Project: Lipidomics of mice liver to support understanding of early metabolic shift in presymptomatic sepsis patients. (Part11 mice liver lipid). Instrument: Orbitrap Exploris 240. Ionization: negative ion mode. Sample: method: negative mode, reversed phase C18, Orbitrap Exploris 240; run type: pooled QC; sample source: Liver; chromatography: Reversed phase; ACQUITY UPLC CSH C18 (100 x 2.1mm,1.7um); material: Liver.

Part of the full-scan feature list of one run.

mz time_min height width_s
907.207 9.03 3.5e6 8
946.578 9.04 2.4e6 11
778.560 9.14 4.3e6 11
872.563 9.43 3.4e6 14
1085.128 9.44 2.7e6 9
934.533 9.46 1.8e6 14
804.576 9.47 3.8e7 12
727.108 9.49 6.5e6 12
817.157 9.50 1.7e7 11
961.212 9.50 8.1e6 11
907.207 9.51 5.6e6 10
1006.124 9.53 4.2e6 3
990.166 9.53 2.8e6 3
980.134 9.53 2.7e6 3
1021.200 9.56 3.3e6 12
945.182 9.57 2.5e6 10
943.184 9.57 2.1e6 10
572.481 9.65 1.9e6 9
582.510 9.66 7.3e6 9
650.498 9.66 2.3e6 7
1085.128 9.72 3.1e6 9
854.591 9.73 3.1e7 12
858.526 9.73 2.0e6 14
790.539 9.74 2.6e7 12
922.578 9.74 2.2e6 15
803.105 9.79 1.3e7 10
1071.167 9.86 1.9e6 8
206.973 10.04 5.2e6 48
743.139 10.06 2.1e6 10
595.101 10.10 2.2e6 10
893.155 10.11 1.1e7 10
830.591 10.12 4.9e7 12
898.578 10.12 3.9e6 14
803.105 10.12 3.9e6 10
875.145 10.13 7.9e6 9
960.549 10.13 2.1e6 14
965.195 10.14 2.0e7 9
1025.162 10.24 1.2e7 10
1085.128 10.37 2.0e6 9
743.139 10.42 1.8e7 10
817.157 10.42 5.7e6 9
908.208 10.42 3.9e6 9
907.208 10.43 4.0e6 9
1093.240 10.45 2.9e6 14
835.529 10.45 2.5e6 14
1042.242 10.47 5.0e6 14
202.079 10.47 4.5e6 12
388.097 10.47 3.4e6 10
225.025 10.47 2.9e6 10
1052.250 10.47 1.8e6 14
1025.253 10.48 1.6e8 10
766.539 10.48 7.6e7 12
313.078 10.48 3.9e7 10
239.060 10.48 3.4e7 10
223.028 10.48 2.8e7 11
1017.223 10.48 1.3e7 14
1015.224 10.48 1.0e7 14
297.047 10.48 5.4e6 11
834.526 10.48 5.1e6 14
240.059 10.48 4.3e6 10
224.027 10.48 3.7e6 11
241.056 10.48 3.1e6 10
896.496 10.48 3.0e6 14
387.097 10.50 1.0e7 10
1094.241 10.50 2.8e6 14
389.094 10.50 1.9e6 10
769.548 10.51 2.7e6 11
595.101 10.60 2.7e6 9
792.554 10.61 2.6e6 10
1095.216 10.62 1.2e7 23
1116.139 10.63 2.5e6 14
1106.110 10.63 2.1e6 29
1114.141 10.63 2.0e6 14
966.195 10.68 2.0e6 11
965.195 10.68 1.9e6 12
893.155 10.69 2.2e6 11
742.539 10.93 1.4e7 12
856.607 10.94 3.0e6 13
206.973 10.95 3.8e6 32
1025.162 11.15 2.6e6 23
743.139 11.39 2.5e6 11
1011.200 12.09 2.5e6 12
1025.162 12.18 1.8e6 14
1035.231 12.54 6.5e6 12
832.607 12.55 3.1e6 16
1079.187 12.72 2.2e6 12
1003.170 12.73 2.9e6 12
1001.172 12.73 2.4e6 12
1011.200 12.75 4.8e6 12
1081.170 13.03 3.5e6 10
1028.188 13.04 2.0e6 6
1001.172 13.06 2.7e6 8
1079.188 13.06 2.4e6 8
1141.150 13.07 1.9e6 8
593.122 13.13 3.9e6 5
1169.237 13.16 8.4e6 8
1099.272 13.17 2.8e8 5
239.060 13.17 9.4e7 5
223.028 13.17 9.0e7 4
313.078 13.17 3.7e7 5
1091.242 13.17 2.7e7 5
1089.243 13.17 2.3e7 5
387.097 13.17 1.3e7 5
240.059 13.17 1.3e7 4
224.027 13.17 1.1e7 5
241.056 13.17 9.6e6 4
225.025 13.17 9.4e6 3
297.047 13.17 8.1e6 3
1116.266 13.17 5.7e6 5
1100.115 13.17 2.1e6 4
201.071 13.17 2.0e6 3
202.079 13.19 1.5e7 5
1071.167 13.19 1.3e7 5
1115.210 13.19 1.0e7 5
1117.264 13.19 7.0e6 5
1168.259 13.19 3.9e6 5
1167.259 13.19 3.3e6 5
1125.269 13.19 3.1e6 4
1100.430 13.19 1.8e6 5
203.074 13.19 1.8e6 4
965.195 13.20 6.3e7 5
966.195 13.20 6.1e7 5
1025.161 13.20 3.2e7 5
875.145 13.20 2.4e7 5
803.105 13.20 6.0e6 4
203.087 13.20 4.0e6 5
893.155 13.20 3.9e6 9
744.554 13.20 2.4e6 5
1086.219 13.22 3.1e6 3
1085.218 13.22 2.8e6 4
1011.200 13.25 1.0e7 5
1088.128 13.25 2.0e6 10
794.570 13.27 2.7e6 5
1161.218 13.27 2.3e6 4
1003.170 13.29 3.6e6 6
1025.162 13.39 5.4e7 6
935.111 13.39 2.4e6 5
1088.147 13.39 1.9e6 3
1141.148 13.40 4.1e6 5
1139.154 13.40 3.4e6 6
1063.137 13.40 3.1e6 5
1061.138 13.40 2.7e6 5
951.234 13.42 1.0e7 4
1011.200 13.45 1.7e7 7
1079.188 13.46 5.6e6 10
1003.170 13.48 9.3e6 6
1001.171 13.48 7.2e6 6
1081.179 13.48 7.1e6 6
969.192 13.49 2.1e7 4
1002.172 13.49 7.5e6 6
879.142 13.49 6.0e6 3
894.156 13.49 3.2e6 4
1029.184 13.49 2.8e6 3
951.234 13.53 6.1e7 4
943.204 13.53 7.7e6 3
941.205 13.53 6.6e6 3
1019.221 13.53 6.0e6 3
815.178 13.53 5.7e6 4
905.228 13.53 4.3e6 4
743.139 13.53 3.1e6 4
593.122 13.53 2.6e6 4
1109.250 13.55 2.8e6 3
875.145 13.56 3.3e7 5
965.195 13.58 9.0e7 5
803.106 13.58 9.7e6 4
893.155 13.58 7.5e6 3
1011.200 13.59 2.2e7 3
857.675 13.60 1.8e7 5
202.079 13.60 1.1e7 5
1242.277 13.60 6.4e6 3
1241.277 13.60 5.1e6 4
1173.290 13.61 2.6e8 3
223.028 13.61 9.6e7 4
239.060 13.61 9.1e7 3
313.078 13.61 4.8e7 4
1163.264 13.61 1.4e7 3
224.027 13.61 1.2e7 4
297.047 13.61 1.2e7 4
240.058 13.61 1.1e7 4
225.025 13.61 8.9e6 4
241.056 13.61 8.9e6 4
1243.261 13.61 8.8e6 5
387.097 13.61 6.9e6 3
1190.282 13.61 6.3e6 4
1087.128 13.61 5.0e6 7
203.087 13.61 3.0e6 5
1199.289 13.61 2.8e6 4
298.047 13.61 2.7e6 3
925.662 13.61 2.4e6 6
878.214 13.61 2.1e6 3
877.213 13.61 2.1e6 3
1176.182 13.62 8.1e6 10
1085.128 13.62 4.3e6 8
743.139 13.63 1.2e7 3
815.178 13.63 1.2e7 3
831.659 13.63 9.9e6 5
861.183 13.63 2.0e6 3
1115.212 13.64 2.7e7 8
1025.161 13.64 1.8e7 8
1175.182 13.64 6.2e6 15
